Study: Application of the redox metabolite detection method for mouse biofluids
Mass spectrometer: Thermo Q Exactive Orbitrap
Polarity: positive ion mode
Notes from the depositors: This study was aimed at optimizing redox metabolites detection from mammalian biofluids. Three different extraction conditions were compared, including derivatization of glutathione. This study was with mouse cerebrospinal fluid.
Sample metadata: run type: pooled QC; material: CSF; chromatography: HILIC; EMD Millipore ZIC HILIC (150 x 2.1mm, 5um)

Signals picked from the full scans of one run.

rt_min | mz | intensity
5.15 | 358.979 | 3.0e4
5.15 | 577.413 | 3.0e4
5.15 | 426.209 | 2.5e4
5.15 | 221.074 | 2.5e4
5.15 | 326.377 | 2.4e4
5.15 | 334.338 | 2.4e4
5.15 | 760.218 | 2.2e4
5.15 | 210.170 | 2.0e4
5.15 | 337.143 | 2.0e4
5.15 | 181.159 | 1.9e4
5.15 | 155.047 | 1.9e4
5.15 | 657.584 | 1.9e4
5.15 | 416.214 | 1.8e4
5.18 | 601.522 | 2.7e4
5.18 | 425.363 | 2.5e4
5.18 | 319.284 | 2.2e4
5.18 | 489.360 | 2.2e4
5.18 | 175.132 | 1.7e4
5.18 | 234.149 | 1.7e4
5.18 | 133.101 | 1.6e4
5.20 | 464.143 | 2.9e4
5.20 | 154.086 | 2.2e4
5.20 | 550.217 | 1.8e4
5.20 | 417.238 | 1.7e4
5.20 | 223.169 | 1.6e4
5.23 | 332.999 | 3.3e4
5.23 | 223.096 | 2.0e4
5.23 | 179.128 | 2.0e4
5.23 | 118.065 | 1.9e4
5.23 | 275.164 | 1.8e4
5.23 | 439.381 | 1.4e4
5.23 | 191.111 | 1.4e4
5.23 | 837.770 | 1.3e4
5.25 | 121.101 | 2.3e4
5.25 | 220.133 | 2.0e4
5.25 | 157.086 | 1.6e4
5.25 | 182.009 | 1.5e4
5.25 | 288.253 | 1.4e4
5.28 | 277.237 | 2.3e4
5.28 | 340.268 | 2.0e4
5.28 | 238.180 | 1.9e4
5.28 | 227.200 | 1.8e4
5.28 | 766.689 | 1.8e4
5.28 | 233.190 | 1.6e4
5.30 | 279.180 | 2.3e4
5.30 | 256.175 | 2.1e4
5.30 | 168.138 | 2.0e4
5.30 | 535.265 | 1.9e4
5.33 | 510.311 | 1.9e4
5.33 | 137.025 | 1.8e4
5.35 | 156.102 | 2.1e4
5.35 | 833.239 | 1.6e4
5.38 | 760.218 | 2.2e4
5.38 | 372.318 | 2.1e4
5.38 | 928.830 | 1.6e4
5.40 | 549.412 | 2.1e4
5.40 | 140.107 | 2.0e4
5.40 | 116.071 | 1.9e4
5.40 | 297.082 | 1.8e4
5.40 | 262.245 | 1.8e4
5.43 | 186.196 | 2.4e4
5.43 | 198.112 | 2.0e4
5.43 | 452.394 | 1.8e4
5.45 | 189.148 | 3.0e4
5.45 | 358.201 | 2.2e4
5.45 | 230.175 | 1.5e4
5.48 | 141.139 | 2.4e4
5.48 | 338.341 | 2.0e4
5.48 | 164.107 | 1.6e4
5.50 | 150.091 | 1.6e4
5.53 | 213.185 | 2.3e4
5.53 | 125.107 | 1.9e4
5.53 | 432.950 | 1.7e4
5.53 | 322.258 | 1.6e4
5.55 | 367.005 | 2.2e4
5.55 | 251.164 | 2.2e4
5.55 | 539.163 | 1.9e4
5.55 | 449.293 | 1.9e4
5.55 | 284.294 | 1.8e4
5.55 | 442.939 | 1.4e4
5.58 | 239.128 | 2.3e4
5.58 | 158.190 | 1.8e4
5.58 | 205.143 | 1.6e4
5.58 | 121.086 | 1.6e4
5.61 | 275.258 | 3.2e4
5.61 | 168.138 | 2.3e4
5.61 | 194.154 | 1.9e4
5.63 | 221.138 | 2.3e4
5.63 | 864.798 | 2.1e4
5.63 | 165.051 | 1.8e4
5.63 | 181.159 | 1.8e4
5.63 | 165.091 | 1.8e4
5.63 | 120.089 | 1.8e4
5.63 | 285.200 | 1.6e4
5.66 | 686.199 | 2.3e4
5.66 | 305.302 | 2.2e4
5.66 | 382.876 | 1.7e4
5.68 | 413.266 | 1.5e4
5.71 | 145.122 | 2.2e4
5.71 | 144.175 | 2.1e4
5.71 | 266.914 | 1.9e4
5.71 | 228.207 | 1.9e4
5.71 | 372.318 | 1.8e4
5.71 | 181.028 | 1.7e4
5.71 | 476.321 | 1.6e4
5.71 | 234.133 | 1.4e4
5.73 | 247.226 | 3.0e4
5.73 | 140.959 | 1.9e4
5.73 | 156.102 | 1.7e4
5.73 | 496.420 | 1.5e4
5.76 | 180.102 | 2.0e4
5.76 | 275.164 | 1.9e4
5.76 | 270.279 | 1.6e4
5.78 | 354.284 | 2.3e4
5.78 | 227.200 | 2.0e4
5.78 | 334.337 | 1.6e4
5.78 | 220.133 | 1.4e4
5.78 | 175.132 | 1.3e4
5.81 | 126.091 | 2.0e4
5.81 | 150.091 | 2.0e4
5.81 | 137.132 | 1.8e4
5.81 | 171.153 | 1.5e4
5.83 | 658.508 | 2.2e4
5.83 | 319.284 | 2.2e4
5.83 | 167.143 | 1.8e4
5.83 | 195.138 | 1.8e4
5.83 | 663.452 | 1.8e4
5.83 | 116.070 | 1.6e4
5.83 | 820.735 | 1.6e4
5.83 | 288.253 | 1.6e4
5.86 | 120.044 | 1.9e4
5.88 | 291.069 | 2.5e4
5.88 | 235.154 | 2.3e4
5.88 | 229.199 | 1.9e4
5.88 | 154.123 | 1.6e4
5.88 | 231.159 | 1.5e4
5.88 | 278.247 | 1.5e4
5.88 | 370.431 | 1.3e4
5.91 | 111.055 | 1.8e4
5.91 | 808.736 | 1.8e4
5.91 | 257.076 | 1.7e4
5.91 | 259.190 | 1.4e4
5.93 | 224.185 | 2.5e4
5.93 | 173.056 | 2.4e4
5.93 | 118.065 | 1.9e4
5.93 | 141.139 | 1.7e4
5.93 | 833.240 | 1.7e4
5.93 | 156.102 | 1.5e4
5.93 | 477.397 | 1.2e4
5.96 | 92.110 | 3.1e4
5.96 | 230.175 | 1.9e4
5.96 | 600.467 | 1.8e4
5.96 | 180.044 | 1.5e4
5.98 | 188.129 | 3.0e4
5.98 | 314.146 | 2.2e4
5.98 | 249.206 | 2.0e4
5.98 | 220.199 | 2.0e4
5.98 | 277.179 | 1.9e4
6.01 | 172.060 | 1.4e4
6.03 | 905.833 | 1.7e4
6.03 | 400.350 | 1.6e4
6.03 | 344.891 | 1.3e4
6.06 | 878.811 | 2.1e4
6.06 | 194.154 | 1.7e4
6.06 | 343.187 | 1.2e4
6.08 | 116.107 | 2.9e4
6.08 | 472.339 | 2.5e4
6.08 | 183.138 | 2.4e4
6.08 | 136.076 | 2.4e4
6.08 | 235.154 | 2.1e4
6.08 | 361.221 | 2.0e4
6.08 | 103.955 | 1.5e4
6.08 | 129.066 | 1.5e4
6.11 | 308.279 | 3.3e4
6.11 | 533.387 | 2.4e4
6.11 | 229.086 | 2.4e4
6.11 | 106.086 | 2.2e4
6.11 | 621.438 | 2.1e4
6.11 | 111.092 | 2.1e4
6.11 | 338.341 | 2.0e4
6.11 | 170.154 | 1.9e4
6.11 | 580.322 | 1.8e4
6.11 | 510.311 | 1.7e4
6.11 | 145.985 | 1.7e4
6.11 | 133.032 | 1.7e4
6.11 | 270.279 | 1.6e4
6.11 | 157.086 | 1.6e4
6.11 | 249.170 | 1.3e4
6.11 | 313.176 | 1.3e4
6.13 | 189.087 | 3.3e4
6.13 | 164.092 | 2.3e4
6.13 | 129.139 | 2.2e4
6.13 | 425.363 | 1.9e4
6.13 | 207.017 | 1.5e4
6.16 | 133.101 | 1.8e4
6.16 | 181.159 | 1.7e4
6.16 | 346.310 | 1.6e4
6.18 | 210.170 | 2.3e4
6.18 | 550.216 | 1.9e4
6.18 | 177.123 | 1.3e4
6.21 | 169.133 | 3.0e4
6.21 | 155.054 | 2.3e4
6.21 | 155.047 | 1.9e4
6.21 | 121.086 | 1.8e4
6.21 | 150.091 | 1.7e4
6.21 | 396.915 | 1.7e4
6.21 | 352.305 | 1.6e4
6.21 | 698.253 | 1.4e4
6.23 | 358.979 | 3.1e4
6.23 | 410.186 | 2.0e4
6.23 | 709.490 | 2.0e4
6.23 | 824.766 | 1.9e4
6.23 | 417.238 | 1.9e4
6.23 | 557.245 | 1.8e4
6.23 | 665.464 | 1.8e4
6.23 | 158.081 | 1.5e4
6.26 | 213.185 | 2.2e4
6.26 | 476.321 | 2.0e4
6.26 | 900.798 | 2.0e4
6.26 | 120.065 | 1.9e4
6.26 | 187.133 | 1.8e4
6.26 | 144.175 | 1.7e4
6.26 | 425.214 | 1.7e4
6.26 | 326.146 | 1.6e4
6.26 | 341.396 | 1.3e4
6.28 | 193.159 | 2.3e4
6.28 | 329.159 | 2.2e4
6.28 | 200.172 | 1.7e4
6.28 | 288.253 | 1.5e4
6.31 | 686.199 | 2.5e4
6.31 | 256.175 | 2.2e4
6.31 | 137.132 | 1.6e4
6.33 | 140.107 | 2.2e4
6.33 | 196.105 | 1.8e4
6.33 | 117.139 | 1.8e4
6.36 | 239.128 | 2.3e4
6.36 | 452.394 | 2.1e4
6.36 | 156.102 | 2.0e4
6.36 | 136.076 | 1.9e4
6.36 | 187.096 | 1.8e4
6.36 | 416.214 | 1.8e4
6.36 | 279.180 | 1.8e4
6.36 | 223.096 | 1.7e4
6.36 | 537.355 | 1.6e4
6.36 | 490.400 | 1.6e4
6.38 | 293.174 | 2.0e4
6.38 | 242.284 | 1.7e4
6.38 | 99.055 | 1.6e4
6.38 | 204.123 | 1.5e4
6.41 | 163.112 | 2.6e4
6.43 | 138.055 | 2.8e4
6.43 | 305.302 | 1.9e4
6.43 | 167.143 | 1.6e4
6.46 | 319.283 | 2.2e4
6.46 | 151.075 | 1.9e4
6.46 | 364.341 | 1.6e4
6.46 | 230.175 | 1.5e4
6.46 | 194.154 | 1.5e4
6.48 | 535.264 | 2.6e4
6.48 | 472.339 | 2.3e4
6.48 | 74.098 | 2.0e4
6.48 | 234.148 | 1.9e4
6.48 | 125.107 | 1.7e4
6.48 | 111.055 | 1.7e4
6.48 | 214.191 | 1.6e4
6.51 | 126.055 | 2.6e4
6.51 | 141.066 | 2.3e4
6.51 | 227.200 | 1.9e4
6.51 | 127.087 | 1.7e4
6.51 | 112.076 | 1.4e4
6.53 | 236.998 | 2.1e4
6.53 | 244.092 | 1.9e4
6.53 | 191.111 | 1.5e4
6.56 | 142.086 | 2.8e4
6.56 | 822.751 | 1.6e4
6.56 | 166.086 | 1.4e4
6.59 | 159.076 | 2.4e4
6.59 | 752.513 | 1.9e4
6.59 | 340.971 | 1.6e4
6.61 | 546.463 | 2.3e4
6.61 | 181.159 | 2.1e4
6.61 | 510.311 | 2.1e4
6.61 | 112.050 | 2.0e4
6.61 | 186.160 | 2.0e4
6.61 | 663.452 | 1.8e4
6.61 | 494.353 | 1.5e4
6.61 | 130.065 | 1.3e4
6.64 | 193.002 | 2.5e4
6.64 | 118.065 | 1.8e4
6.64 | 832.238 | 1.7e4
6.66 | 144.102 | 2.2e4
6.66 | 156.102 | 1.8e4
6.69 | 372.318 | 1.8e4
6.69 | 293.174 | 1.8e4
6.69 | 238.180 | 1.7e4
6.69 | 166.134 | 1.5e4
6.69 | 878.811 | 1.5e4
6.69 | 177.131 | 1.3e4
6.71 | 279.180 | 1.8e4
6.71 | 354.123 | 1.8e4
6.71 | 408.368 | 1.7e4
6.71 | 848.766 | 1.3e4
6.74 | 170.165 | 3.3e4
6.74 | 229.154 | 2.6e4
6.74 | 293.195 | 2.0e4
6.74 | 182.009 | 2.0e4
6.74 | 361.221 | 1.7e4
6.74 | 144.987 | 1.6e4
6.74 | 71.085 | 1.3e4
6.74 | 360.977 | 1.1e4
6.76 | 203.143 | 2.6e4
6.76 | 221.074 | 2.2e4
6.76 | 200.172 | 2.0e4
6.76 | 236.172 | 1.4e4
6.76 | 278.247 | 1.3e4
6.79 | 177.112 | 2.4e4
6.79 | 341.396 | 1.7e4
6.79 | 144.175 | 1.7e4
6.79 | 199.133 | 1.6e4
6.79 | 684.610 | 1.5e4
6.79 | 183.174 | 1.4e4
6.81 | 396.915 | 1.6e4
6.81 | 556.441 | 1.5e4
6.81 | 400.350 | 1.5e4
6.81 | 111.080 | 1.5e4
6.84 | 133.101 | 1.7e4
6.84 | 165.091 | 1.6e4
6.84 | 186.160 | 1.6e4
6.86 | 200.201 | 2.7e4
6.86 | 217.082 | 2.4e4
6.86 | 159.065 | 2.1e4
6.86 | 167.081 | 1.7e4
6.86 | 214.191 | 1.7e4
6.89 | 256.175 | 2.3e4
6.89 | 550.217 | 1.9e4
6.89 | 493.408 | 1.8e4
6.89 | 354.284 | 1.8e4
6.91 | 191.128 | 2.6e4
6.91 | 218.936 | 2.0e4
6.91 | 452.394 | 1.8e4
6.91 | 180.044 | 1.6e4
6.94 | 185.165 | 2.9e4
6.94 | 118.065 | 2.5e4
6.94 | 537.354 | 2.3e4
6.94 | 137.025 | 2.2e4
6.94 | 107.085 | 2.1e4
6.94 | 125.107 | 1.9e4
6.94 | 270.279 | 1.9e4
6.94 | 117.139 | 1.8e4
6.94 | 850.782 | 1.6e4
6.94 | 205.143 | 1.5e4
6.94 | 174.112 | 1.1e4
6.96 | 334.337 | 1.6e4
6.96 | 223.169 | 1.5e4
6.96 | 665.465 | 1.3e4
6.99 | 72.081 | 2.2e4
6.99 | 422.868 | 1.9e4
6.99 | 195.138 | 1.8e4
6.99 | 476.321 | 1.8e4
6.99 | 194.154 | 1.7e4
6.99 | 262.165 | 1.7e4
6.99 | 234.148 | 1.6e4
6.99 | 425.286 | 1.4e4
7.01 | 173.118 | 2.3e4
7.01 | 122.006 | 2.0e4
7.01 | 425.214 | 1.9e4
7.01 | 151.075 | 1.9e4
7.01 | 167.143 | 1.8e4
7.01 | 333.299 | 1.8e4
7.01 | 191.111 | 1.5e4
7.01 | 162.998 | 1.4e4
7.01 | 136.112 | 1.2e4
7.04 | 344.891 | 2.7e4
7.04 | 155.047 | 2.2e4
7.04 | 125.060 | 1.7e4
7.06 | 312.362 | 2.1e4
7.06 | 121.086 | 2.1e4
7.06 | 494.352 | 1.8e4
7.06 | 698.253 | 1.6e4
7.06 | 300.201 | 1.4e4
7.09 | 170.093 | 2.6e4
7.09 | 556.441 | 2.4e4
7.09 | 205.137 | 2.1e4
7.09 | 471.104 | 1.9e4
7.09 | 249.205 | 1.7e4
7.09 | 235.189 | 1.7e4
7.09 | 388.393 | 1.6e4
7.09 | 156.987 | 1.6e4
7.09 | 222.112 | 1.4e4
7.09 | 388.341 | 1.3e4
7.11 | 268.893 | 2.3e4
7.11 | 100.024 | 2.0e4
7.11 | 371.162 | 1.5e4
7.14 | 326.146 | 2.0e4
7.14 | 275.164 | 1.6e4
7.14 | 319.283 | 1.6e4
7.16 | 400.887 | 2.7e4
7.16 | 278.903 | 2.1e4
7.16 | 321.913 | 1.5e4
7.19 | 752.512 | 2.0e4
